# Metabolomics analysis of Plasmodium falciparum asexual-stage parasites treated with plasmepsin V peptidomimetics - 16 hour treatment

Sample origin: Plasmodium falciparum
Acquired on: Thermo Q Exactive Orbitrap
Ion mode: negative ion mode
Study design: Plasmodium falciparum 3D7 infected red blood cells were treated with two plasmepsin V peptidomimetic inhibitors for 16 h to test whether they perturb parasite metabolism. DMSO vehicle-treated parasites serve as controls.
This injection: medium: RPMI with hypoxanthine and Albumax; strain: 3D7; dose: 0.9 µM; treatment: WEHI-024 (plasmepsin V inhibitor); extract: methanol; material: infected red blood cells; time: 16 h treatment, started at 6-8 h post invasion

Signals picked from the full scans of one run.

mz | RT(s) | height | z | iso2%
375.031 | 458 | 1.0e6 | - | -
157.051 | 458 | 8.7e5 | - | -
180.067 | 458 | 7.7e5 | - | -
597.311 | 458 | 6.2e5 | - | -
316.130 | 458 | 5.9e5 | - | -
721.464 | 458 | 5.8e5 | - | -
287.161 | 458 | 5.8e5 | - | -
241.144 | 458 | 5.7e5 | - | -
823.483 | 458 | 5.7e5 | - | -
143.071 | 458 | 5.6e5 | - | -
517.274 | 458 | 5.2e5 | - | -
317.114 | 458 | 4.8e5 | - | -
159.103 | 458 | 4.4e5 | - | -
185.082 | 458 | 4.2e5 | - | -
170.082 | 458 | 4.1e5 | - | -
187.098 | 458 | 4.1e5 | - | -
867.446 | 458 | 3.8e5 | - | -
213.114 | 458 | 3.8e5 | - | -
255.114 | 458 | 3.7e5 | - | -
524.299 | 458 | 3.0e5 | - | -
121.030 | 458 | 3.2e7 | 1 | 2
138.056 | 458 | 2.0e7 | 1 | -
172.134 | 458 | 1.9e6 | - | -
224.165 | 458 | 1.2e6 | - | -
208.062 | 458 | 1.0e6 | - | -
411.274 | 458 | 8.6e5 | - | -
129.056 | 458 | 6.8e5 | - | -
134.047 | 458 | 5.6e5 | - | -
143.035 | 458 | 5.2e5 | - | -
306.077 | 458 | 4.1e5 | - | -
474.235 | 458 | 4.1e5 | - | -
805.448 | 458 | 3.7e5 | - | -
480.996 | 458 | 3.3e5 | - | -
198.077 | 458 | 2.7e5 | - | -
204.028 | 459 | 6.1e5 | - | -
482.254 | 460 | 5.1e5 | 1 | -
440.860 | 468 | 1.8e6 | - | -
401.370 | 468 | 2.6e5 | - | -
228.955 | 470 | 3.3e5 | - | -
162.960 | 471 | 3.9e6 | - | -
506.832 | 471 | 1.4e6 | 1 | 5
228.932 | 472 | 1.4e7 | 1 | 2
400.868 | 472 | 6.4e6 | - | -
334.896 | 472 | 5.8e6 | - | -
367.882 | 472 | 1.9e6 | 1 | -
612.798 | 472 | 1.6e6 | - | -
268.924 | 472 | 1.1e6 | - | -
168.067 | 473 | 6.8e5 | 1 | -
194.049 | 473 | 2.5e5 | - | -
824.727 | 473 | 1.4e6 | - | -
908.709 | 473 | 2.9e5 | - | -
484.850 | 474 | 7.5e5 | - | -
877.709 | 474 | 2.5e5 | 1 | -
791.743 | 475 | 3.1e5 | - | -
389.877 | 475 | 2.9e5 | - | -
1014.673 | 476 | 3.3e5 | - | -
559.815 | 478 | 4.5e5 | - | -
190.944 | 478 | 2.6e5 | - | -
314.900 | 478 | 2.5e5 | - | -
246.942 | 479 | 3.2e5 | - | -
897.710 | 479 | 2.7e5 | - | -
295.907 | 480 | 3.0e5 | - | -
378.886 | 483 | 7.3e5 | - | -
294.904 | 484 | 7.2e6 | - | -
188.939 | 485 | 1.6e7 | - | -
206.950 | 485 | 6.9e6 | - | -
347.886 | 486 | 2.3e6 | - | -
579.812 | 487 | 4.9e5 | 1 | -
401.871 | 488 | 3.5e5 | - | -
335.900 | 488 | 2.6e5 | - | -
312.914 | 490 | 2.8e6 | - | -
844.727 | 492 | 3.0e5 | 1 | -
1036.656 | 493 | 3.5e5 | - | -
186.056 | 496 | 8.5e5 | 1 | -
142.066 | 496 | 3.2e5 | - | -
348.388 | 496 | 2.6e5 | - | -
184.968 | 504 | 5.6e6 | - | -
140.978 | 506 | 4.0e6 | - | -
218.103 | 509 | 4.1e5 | 1 | -
144.976 | 510 | 5.3e6 | 1 | -
272.922 | 510 | 1.3e6 | - | -
96.988 | 510 | 3.4e5 | - | -
654.789 | 510 | 2.5e5 | - | -
665.779 | 520 | 5.0e5 | 1 | -
685.778 | 520 | 4.9e5 | - | -
738.760 | 520 | 4.1e5 | 1 | -
771.745 | 521 | 3.5e5 | - | -
930.692 | 531 | 7.5e5 | - | -
359.125 | 534 | 6.4e5 | 1 | -
179.059 | 536 | 4.6e5 | - | -
718.762 | 537 | 7.7e5 | - | -
632.795 | 550 | 3.4e5 | - | -
89.024 | 566 | 5.9e5 | - | -
89.024 | 582 | 1.3e6 | 1 | -
164.072 | 584 | 2.2e6 | 1 | -
404.901 | 591 | 2.5e5 | - | -
632.174 | 592 | 8.7e5 | 1 | -
262.977 | 592 | 3.6e5 | - | -
384.905 | 592 | 2.9e5 | - | -
351.919 | 592 | 2.7e5 | 2 | -
